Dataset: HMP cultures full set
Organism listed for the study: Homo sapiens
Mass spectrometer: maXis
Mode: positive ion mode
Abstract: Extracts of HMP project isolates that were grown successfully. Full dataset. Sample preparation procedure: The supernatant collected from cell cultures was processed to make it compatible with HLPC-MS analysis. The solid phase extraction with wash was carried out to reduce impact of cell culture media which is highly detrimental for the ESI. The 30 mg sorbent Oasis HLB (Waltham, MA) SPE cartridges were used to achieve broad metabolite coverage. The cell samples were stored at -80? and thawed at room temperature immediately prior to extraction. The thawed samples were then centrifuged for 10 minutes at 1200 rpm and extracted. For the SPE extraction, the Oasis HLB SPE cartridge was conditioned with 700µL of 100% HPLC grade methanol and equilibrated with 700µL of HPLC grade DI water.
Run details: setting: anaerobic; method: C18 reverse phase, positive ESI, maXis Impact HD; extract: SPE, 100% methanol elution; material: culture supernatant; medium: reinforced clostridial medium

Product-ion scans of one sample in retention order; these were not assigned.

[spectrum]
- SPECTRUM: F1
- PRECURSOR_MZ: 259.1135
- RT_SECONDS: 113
259.1139/100.0%, 110.0681/18.7%, 112.0709/10.9%, 247.7595/10.9%, 155.0755/10.2%,
84.0781/9.9%, 201.0489/9.9%, 130.0987/8.8%, 175.1242/8.8%, 195.0841/8.8%

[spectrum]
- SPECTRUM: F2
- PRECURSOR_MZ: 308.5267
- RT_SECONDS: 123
86.0954/100.0%, 304.6886/11.5%, 227.1716/9.7%, 169.0963/8.7%, 129.1017/7.4%,
141.1012/7.2%, 199.1018/6.8%, 87.0937/5.8%, 158.1006/5.4%, 110.0749/5.2%

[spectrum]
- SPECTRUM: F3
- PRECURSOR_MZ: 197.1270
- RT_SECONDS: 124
197.1256/100.0%, 85.0647/15.2%, 138.9593/15.2%, 135.9426/12.2%, 136.0791/10.0%,
131.9687/9.6%, 154.0683/8.9%, 178.0417/8.9%, 109.0756/7.8%, 120.0647/7.0%

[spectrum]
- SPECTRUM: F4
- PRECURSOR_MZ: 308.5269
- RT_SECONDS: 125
86.0951/100.0%, 84.0792/37.9%, 170.0599/36.5%, 129.1007/28.1%, 120.0778/26.0%,
279.1522/20.6%, 265.0238/18.8%, 159.0894/18.4%, 241.1287/17.3%, 157.1328/16.6%

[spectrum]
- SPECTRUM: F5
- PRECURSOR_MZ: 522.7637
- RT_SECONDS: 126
86.0947/100.0%, 129.1008/73.9%, 332.1432/51.7%, 369.1818/28.6%, 257.1555/24.4%,
519.9225/24.4%, 357.1842/23.9%, 84.0433/23.5%, 474.2357/23.1%, 157.1139/20.9%

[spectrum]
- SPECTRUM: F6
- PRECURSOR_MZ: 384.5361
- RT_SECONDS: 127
110.0693/100.0%, 363.1758/80.7%, 266.1236/50.3%, 315.1494/45.8%, 101.0689/41.3%,
217.1133/35.3%, 84.0428/33.0%, 363.6754/32.8%, 86.0946/32.1%, 155.0894/31.0%

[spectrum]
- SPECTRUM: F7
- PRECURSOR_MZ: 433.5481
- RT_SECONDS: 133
388.1678/100.0%, 388.6692/66.2%, 110.0684/45.9%, 217.1167/43.3%, 86.0951/33.7%,
120.0799/29.4%, 127.0858/29.0%, 286.1468/25.1%, 155.0803/24.9%, 374.1740/24.5%

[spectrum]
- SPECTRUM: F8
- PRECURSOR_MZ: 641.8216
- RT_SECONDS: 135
314.1690/100.0%, 641.8226/73.2%, 217.1167/51.6%, 269.1056/46.3%, 397.1635/32.6%,
235.1184/25.3%, 110.0696/19.8%, 155.0913/17.7%, 266.1241/17.3%, 363.1755/17.3%

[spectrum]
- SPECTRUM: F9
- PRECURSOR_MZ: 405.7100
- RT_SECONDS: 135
136.0737/100.0%, 84.0803/43.1%, 244.1278/35.4%, 129.1005/32.7%, 86.0944/29.3%,
120.0789/28.3%, 84.0436/16.6%, 245.1305/14.5%, 110.0688/13.4%, 147.0744/12.9%

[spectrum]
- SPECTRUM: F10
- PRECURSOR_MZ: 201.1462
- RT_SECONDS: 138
86.0953/100.0%, 132.1012/16.9%, 185.1014/10.4%, 175.1223/7.8%, 112.0852/7.3%,
87.0980/6.3%, 115.0795/4.9%, 132.0788/4.9%, 201.1490/4.7%

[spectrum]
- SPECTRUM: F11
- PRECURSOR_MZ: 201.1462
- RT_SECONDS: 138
86.0949/100.0%, 87.0983/14.1%, 112.0843/10.1%, 201.1474/6.8%, 175.1178/6.7%,
185.1000/5.3%, 115.0813/4.4%

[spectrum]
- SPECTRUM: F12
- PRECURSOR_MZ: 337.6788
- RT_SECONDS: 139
244.1277/100.0%, 143.1161/77.6%, 233.1272/26.4%, 147.0752/22.1%, 130.0481/20.6%,
171.1100/17.6%, 136.0739/15.9%, 261.1236/15.0%, 227.1030/12.7%, 245.1310/7.9%

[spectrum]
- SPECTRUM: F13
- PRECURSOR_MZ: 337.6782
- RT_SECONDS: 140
244.1276/100.0%, 143.1163/69.2%, 233.1267/19.6%, 147.0748/16.1%, 130.0475/13.9%,
261.1217/12.2%, 227.1027/11.8%, 84.0436/11.6%, 171.1126/11.4%, 136.0741/9.3%

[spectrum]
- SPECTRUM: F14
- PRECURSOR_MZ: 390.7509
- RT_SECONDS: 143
244.1279/100.0%, 84.0791/42.2%, 129.1019/31.8%, 147.0750/26.0%, 86.0935/21.4%,
227.0964/15.4%, 341.2549/14.4%, 120.0770/11.5%, 381.2051/11.3%, 183.1498/10.4%

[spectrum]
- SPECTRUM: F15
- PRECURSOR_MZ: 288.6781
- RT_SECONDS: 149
110.0701/100.0%, 116.0690/77.9%, 223.1540/42.9%, 251.1496/42.7%, 86.0951/27.3%,
178.1322/24.1%, 252.1540/7.2%, 111.0742/6.4%, 224.1565/4.6%, 83.0586/4.4%

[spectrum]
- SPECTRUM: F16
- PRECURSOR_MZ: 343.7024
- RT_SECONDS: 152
229.1531/100.0%, 214.1292/43.7%, 142.0969/35.3%, 169.1061/27.1%, 112.0855/21.7%,
127.0851/16.3%, 186.1338/16.2%, 120.0799/15.0%, 156.0932/13.9%, 230.1577/11.5%

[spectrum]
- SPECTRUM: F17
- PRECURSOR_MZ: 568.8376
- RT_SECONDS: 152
230.1124/100.0%, 226.1172/16.3%, 231.1149/11.1%, 129.1004/10.4%, 213.0861/7.1%,
86.0952/7.1%, 198.1226/5.9%, 339.2021/5.6%, 115.0850/4.9%, 133.0594/4.5%

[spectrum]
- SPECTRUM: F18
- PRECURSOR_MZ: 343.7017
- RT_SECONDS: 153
229.1536/100.0%, 142.0963/33.9%, 214.1283/33.1%, 156.0933/17.3%, 169.1082/13.2%,
230.1564/12.2%, 127.0849/12.1%, 112.0850/11.0%, 311.1824/10.4%, 186.1327/10.1%

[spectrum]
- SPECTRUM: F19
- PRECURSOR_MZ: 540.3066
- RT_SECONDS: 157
215.1378/100.0%, 200.1379/62.1%, 86.0957/45.2%, 228.1364/25.4%, 201.1394/16.1%,
155.1147/16.1%, 120.0780/14.5%, 308.1978/13.5%, 183.1462/12.3%, 216.1408/11.6%

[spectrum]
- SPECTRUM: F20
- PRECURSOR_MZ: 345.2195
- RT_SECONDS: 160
110.0701/100.0%, 251.1491/54.0%, 223.1522/38.5%, 116.0677/34.6%, 229.1502/32.7%,
86.0951/32.3%, 178.1321/22.9%, 166.0614/17.1%, 230.1531/14.5%, 224.1590/12.2%

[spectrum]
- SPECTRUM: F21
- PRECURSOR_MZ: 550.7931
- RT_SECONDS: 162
230.1126/100.0%, 136.0747/36.4%, 365.2185/21.4%, 155.0800/20.5%, 235.1423/18.7%,
217.1326/16.4%, 231.1150/13.7%, 337.2240/11.4%, 245.1272/10.4%, 213.0851/10.2%

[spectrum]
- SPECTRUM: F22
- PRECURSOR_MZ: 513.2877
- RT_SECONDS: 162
245.1127/100.0%, 171.1484/27.1%, 199.1430/15.9%, 246.1156/11.4%, 455.2660/11.1%,
120.0794/8.7%, 342.1814/8.4%, 217.1321/7.5%, 84.0435/5.4%, 227.1017/5.3%

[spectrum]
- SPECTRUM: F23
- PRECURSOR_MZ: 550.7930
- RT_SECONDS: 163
230.1131/100.0%, 136.0745/28.8%, 365.2170/20.4%, 155.0799/18.7%, 217.1327/15.8%,
337.2229/13.1%, 235.1439/13.0%, 231.1148/9.6%, 245.1278/8.9%, 183.1483/8.8%

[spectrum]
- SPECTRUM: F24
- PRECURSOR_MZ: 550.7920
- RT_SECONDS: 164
230.1120/100.0%, 365.2167/26.1%, 136.0738/20.4%, 235.1418/18.1%, 155.0787/16.4%,
263.1367/10.5%, 231.1119/9.9%, 337.2263/9.7%, 183.1473/9.3%, 245.1258/8.5%

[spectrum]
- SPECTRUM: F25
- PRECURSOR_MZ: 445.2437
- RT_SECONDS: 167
136.0737/100.0%, 229.1541/52.2%, 235.1429/51.6%, 383.2279/48.8%, 399.2018/28.3%,
155.0793/25.5%, 217.1324/23.4%, 263.1391/18.7%, 245.1280/16.2%, 120.0781/15.1%

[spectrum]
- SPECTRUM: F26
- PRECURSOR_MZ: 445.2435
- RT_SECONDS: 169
136.0735/100.0%, 235.1434/93.4%, 383.2275/84.1%, 229.1528/81.4%, 399.2040/48.7%,
245.1276/35.3%, 217.1337/19.5%, 286.1729/19.4%, 384.2285/15.5%, 236.1446/13.9%

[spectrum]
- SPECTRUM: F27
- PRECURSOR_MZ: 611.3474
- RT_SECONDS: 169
245.1126/100.0%, 169.1315/30.5%, 197.1270/29.2%, 120.0801/15.0%, 217.1313/13.6%,
296.1951/13.3%, 583.3209/12.9%, 246.1153/12.3%, 86.0947/11.3%, 101.0690/9.7%

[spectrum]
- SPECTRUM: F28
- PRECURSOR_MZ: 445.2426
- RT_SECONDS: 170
136.0747/100.0%, 235.1423/65.5%, 383.2244/49.6%, 399.2019/34.3%, 229.1558/33.3%,
120.0794/30.7%, 245.1269/23.4%, 263.1393/17.6%, 217.1345/15.1%, 155.0804/11.8%

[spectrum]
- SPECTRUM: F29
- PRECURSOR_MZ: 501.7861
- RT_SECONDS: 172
229.1540/100.0%, 213.1601/67.1%, 136.0720/48.8%, 86.0967/36.6%, 383.2260/29.6%,
185.1638/26.5%, 217.1299/21.3%, 245.1254/19.7%, 120.0792/19.5%, 286.1750/19.2%

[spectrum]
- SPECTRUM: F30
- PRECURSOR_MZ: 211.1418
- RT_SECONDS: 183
211.1414/100.0%, 86.0947/23.6%, 98.0595/15.7%, 128.9558/9.7%, 114.0967/8.6%,
84.0515/8.1%, 108.9951/7.9%, 155.1552/7.9%, 138.1194/7.1%, 137.1055/6.5%

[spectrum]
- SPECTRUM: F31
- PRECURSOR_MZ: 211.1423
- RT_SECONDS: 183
211.1398/100.0%, 98.0568/26.0%, 86.0941/12.7%, 114.0841/11.6%, 154.0823/9.4%,
148.0973/8.7%, 209.1619/7.8%, 135.0922/6.6%, 155.1563/6.4%, 164.0555/6.4%

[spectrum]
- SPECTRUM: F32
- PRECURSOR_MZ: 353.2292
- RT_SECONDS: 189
353.2297/100.0%, 351.2184/20.3%, 257.0618/9.1%, 120.0791/8.6%, 179.1108/8.6%,
278.1190/8.3%, 328.1349/8.1%, 174.0003/7.8%, 187.0816/7.5%, 84.0406/7.3%

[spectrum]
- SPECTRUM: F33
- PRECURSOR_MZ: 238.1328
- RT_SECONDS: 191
238.1330/100.0%, 121.0751/11.2%, 189.0412/10.2%, 181.0901/9.3%, 207.1086/8.6%,
211.1069/7.8%, 196.1433/6.2%, 197.1283/6.2%, 194.0785/5.9%, 219.1523/5.9%

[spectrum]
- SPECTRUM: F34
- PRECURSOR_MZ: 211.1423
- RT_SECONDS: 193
211.1411/100.0%, 183.1485/12.3%, 143.9903/7.1%, 105.0322/5.7%, 154.0749/5.2%,
162.0235/5.2%, 170.0686/5.0%, 114.0892/4.5%, 117.0688/4.3%, 194.9918/4.3%

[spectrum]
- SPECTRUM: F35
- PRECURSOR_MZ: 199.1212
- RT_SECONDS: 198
199.1243/100.0%, 157.9988/11.4%, 183.0893/11.4%, 176.0182/10.6%, 153.1071/10.1%,
91.0509/9.1%, 101.9483/8.8%, 184.0969/7.6%, 133.9729/7.1%, 117.9606/6.6%

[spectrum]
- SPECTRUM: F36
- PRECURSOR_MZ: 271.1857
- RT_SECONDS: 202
271.1871/100.0%, 88.0728/16.6%, 106.0825/15.4%, 255.1618/12.2%, 256.2667/10.3%,
172.0719/7.9%, 241.0929/6.5%, 86.0956/6.3%, 175.0211/6.1%, 185.1321/6.1%

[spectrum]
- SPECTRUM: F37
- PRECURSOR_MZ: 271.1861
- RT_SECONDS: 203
271.1851/100.0%, 195.1345/17.1%, 207.0352/8.7%, 131.0876/8.4%, 228.1800/8.4%,
230.2415/7.8%, 218.9531/7.5%, 256.2645/7.5%, 106.0850/6.9%, 251.1664/6.9%

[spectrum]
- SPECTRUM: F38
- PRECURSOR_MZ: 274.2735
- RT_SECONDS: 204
274.2764/100.0%, 256.2703/13.2%, 243.1209/12.5%, 228.9637/11.0%, 151.0828/10.7%,
223.0957/9.3%, 259.1477/9.3%, 228.1389/8.5%, 252.1461/8.5%, 272.1620/7.8%

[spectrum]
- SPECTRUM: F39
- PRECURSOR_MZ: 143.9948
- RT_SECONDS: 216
88.0237/100.0%, 79.0156/26.6%, 97.0275/24.6%, 111.0388/12.2%, 102.0353/8.1%,
91.0210/7.9%, 101.0268/7.9%, 100.0275/7.7%, 84.9569/6.2%, 118.0614/5.7%

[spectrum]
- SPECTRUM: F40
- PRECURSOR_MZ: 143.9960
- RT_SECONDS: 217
88.0224/100.0%, 97.0266/57.0%, 111.0378/48.8%, 79.0150/45.5%, 122.0181/26.9%,
125.9847/14.9%, 84.9550/14.5%, 91.0262/12.0%, 109.0340/11.6%, 127.0387/10.7%

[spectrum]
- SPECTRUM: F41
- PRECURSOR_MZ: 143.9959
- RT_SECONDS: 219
88.0215/100.0%, 97.0275/79.6%, 111.0349/40.4%, 79.0171/34.7%, 84.9594/20.0%,
120.9785/15.1%, 98.0597/13.5%, 102.0314/13.1%, 88.0034/12.7%, 122.0191/12.2%

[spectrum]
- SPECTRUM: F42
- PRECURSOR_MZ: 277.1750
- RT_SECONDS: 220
235.1296/100.0%, 234.1358/73.1%, 246.1010/67.2%, 230.0119/56.8%, 85.0643/47.8%,
206.9755/44.8%, 242.1163/43.3%, 232.0811/41.8%, 99.9859/40.3%, 121.1008/37.3%

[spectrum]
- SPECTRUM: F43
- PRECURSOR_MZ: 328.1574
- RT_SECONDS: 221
132.0103/100.0%, 168.1003/30.5%, 272.0930/21.4%, 133.0104/19.1%, 152.0732/16.4%,
328.1562/15.5%, 96.0819/12.3%, 82.9472/10.3%, 86.0085/9.4%, 244.8987/9.4%

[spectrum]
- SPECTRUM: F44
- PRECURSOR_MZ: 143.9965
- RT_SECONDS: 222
88.0222/100.0%, 97.0268/26.8%, 111.0371/24.0%, 100.0339/18.8%, 79.0196/15.8%,
102.0461/13.3%, 84.9580/12.8%, 91.0290/8.9%, 122.0137/7.6%, 89.0167/6.9%

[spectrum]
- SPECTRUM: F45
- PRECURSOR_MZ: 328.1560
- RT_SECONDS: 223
132.0102/100.0%, 272.0948/39.4%, 155.0503/16.4%, 137.0385/7.1%, 255.0692/7.0%,
183.0466/6.8%, 121.0631/6.5%, 127.0573/6.1%, 208.0696/5.8%, 226.0843/5.7%

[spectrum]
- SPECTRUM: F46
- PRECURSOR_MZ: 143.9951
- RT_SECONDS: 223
88.0215/100.0%, 79.0165/44.3%, 97.0240/33.5%, 111.0367/33.5%, 122.0200/17.5%,
91.0265/13.2%, 100.0323/12.9%, 84.9573/11.4%, 88.1221/7.7%, 87.9553/7.4%

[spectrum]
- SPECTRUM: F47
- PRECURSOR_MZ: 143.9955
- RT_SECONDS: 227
88.0230/100.0%, 79.0167/88.5%, 97.0279/69.0%, 84.9578/62.6%, 111.0352/58.3%,
100.0301/25.9%, 98.0287/24.5%, 102.0317/22.3%, 104.0430/22.3%, 120.0291/22.3%

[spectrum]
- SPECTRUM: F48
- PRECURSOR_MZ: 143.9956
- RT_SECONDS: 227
88.0217/100.0%, 79.0171/30.0%, 111.0376/16.9%, 113.0357/15.6%, 100.0282/9.9%,
97.0279/8.3%, 122.0167/8.0%, 118.0649/6.7%, 88.0740/6.2%, 89.0279/5.9%

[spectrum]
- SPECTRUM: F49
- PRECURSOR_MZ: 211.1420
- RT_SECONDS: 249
211.1442/100.0%, 98.0581/12.6%, 187.0759/11.5%, 86.0944/11.0%, 154.0711/9.6%,
117.9566/8.2%, 145.9998/6.6%, 155.9826/6.6%, 185.1629/6.6%, 158.9686/6.3%

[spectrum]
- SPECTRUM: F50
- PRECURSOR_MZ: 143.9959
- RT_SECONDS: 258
88.0217/100.0%, 79.0171/53.6%, 97.0268/31.9%, 111.0387/24.5%, 84.9588/20.1%,
122.0132/17.0%, 125.9852/10.4%, 113.0326/6.6%, 100.0287/6.3%, 131.9618/5.8%

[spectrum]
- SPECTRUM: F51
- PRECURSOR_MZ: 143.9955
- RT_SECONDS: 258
111.0372/100.0%, 97.0274/99.3%, 88.0223/78.4%, 79.0159/64.9%, 109.0384/28.0%,
122.0161/25.5%, 100.0277/19.2%, 102.0337/16.7%, 102.9799/11.7%, 129.0298/11.7%

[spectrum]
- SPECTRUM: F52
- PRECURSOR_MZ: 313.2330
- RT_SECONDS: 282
313.2318/100.0%, 243.0767/10.8%, 154.0221/10.1%, 270.1427/8.7%, 140.0024/8.2%,
232.9243/7.9%, 236.9466/7.9%, 278.1436/7.7%, 292.0907/7.7%, 216.9283/7.4%

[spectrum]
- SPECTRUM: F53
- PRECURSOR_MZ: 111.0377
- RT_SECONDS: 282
87.0035/100.0%, 96.0084/46.4%, 88.0220/41.6%, 88.0024/32.0%, 79.0155/23.2%,
99.0097/21.2%, 77.9960/20.8%, 97.0282/20.0%, 96.9949/14.8%, 88.0920/14.0%

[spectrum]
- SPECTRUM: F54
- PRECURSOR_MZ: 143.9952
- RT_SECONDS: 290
88.0219/100.0%, 79.0164/56.4%, 97.0267/52.6%, 111.0384/37.7%, 100.0317/14.6%,
102.9693/8.0%, 102.0377/5.7%, 116.0015/4.8%, 99.0209/4.4%, 120.0433/4.4%

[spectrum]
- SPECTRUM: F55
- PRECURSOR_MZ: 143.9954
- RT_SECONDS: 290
88.0223/100.0%, 79.0170/57.6%, 97.0263/55.5%, 111.0378/21.2%, 100.0317/21.0%,
120.0409/16.8%, 102.0337/8.6%, 113.0354/8.6%, 84.9575/6.5%, 85.0375/6.5%

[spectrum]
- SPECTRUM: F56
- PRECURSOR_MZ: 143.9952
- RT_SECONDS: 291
88.0214/100.0%, 79.0156/84.3%, 97.0262/35.2%, 84.9582/29.3%, 102.0370/23.7%,
91.0252/20.9%, 109.0282/15.7%, 111.0366/12.2%, 108.0439/11.8%, 122.0156/11.2%

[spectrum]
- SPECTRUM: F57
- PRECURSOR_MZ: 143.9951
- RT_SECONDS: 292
88.0220/100.0%, 97.0277/56.3%, 79.0170/40.8%, 111.0366/17.3%, 100.0331/15.4%,
102.0335/7.9%, 122.0171/4.8%, 89.0244/4.6%

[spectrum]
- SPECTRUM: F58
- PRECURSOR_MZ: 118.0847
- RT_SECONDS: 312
118.0857/100.0%, 88.0217/12.3%, 100.1206/10.2%, 90.9416/7.4%

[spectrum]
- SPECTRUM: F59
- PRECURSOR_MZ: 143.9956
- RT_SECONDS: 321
88.0220/100.0%, 97.0267/64.7%, 111.0357/41.4%, 79.0171/39.5%, 100.0343/16.6%,
120.0414/14.3%, 91.0239/13.7%, 109.0357/10.9%, 102.0330/7.8%, 121.9646/7.4%

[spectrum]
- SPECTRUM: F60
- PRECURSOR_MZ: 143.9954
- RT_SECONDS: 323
97.0279/100.0%, 88.0209/88.4%, 79.0177/56.7%, 111.0359/40.8%, 84.9582/32.3%,
90.0174/21.9%, 91.0210/21.3%, 93.1070/18.9%, 138.9789/14.6%, 86.0577/14.0%
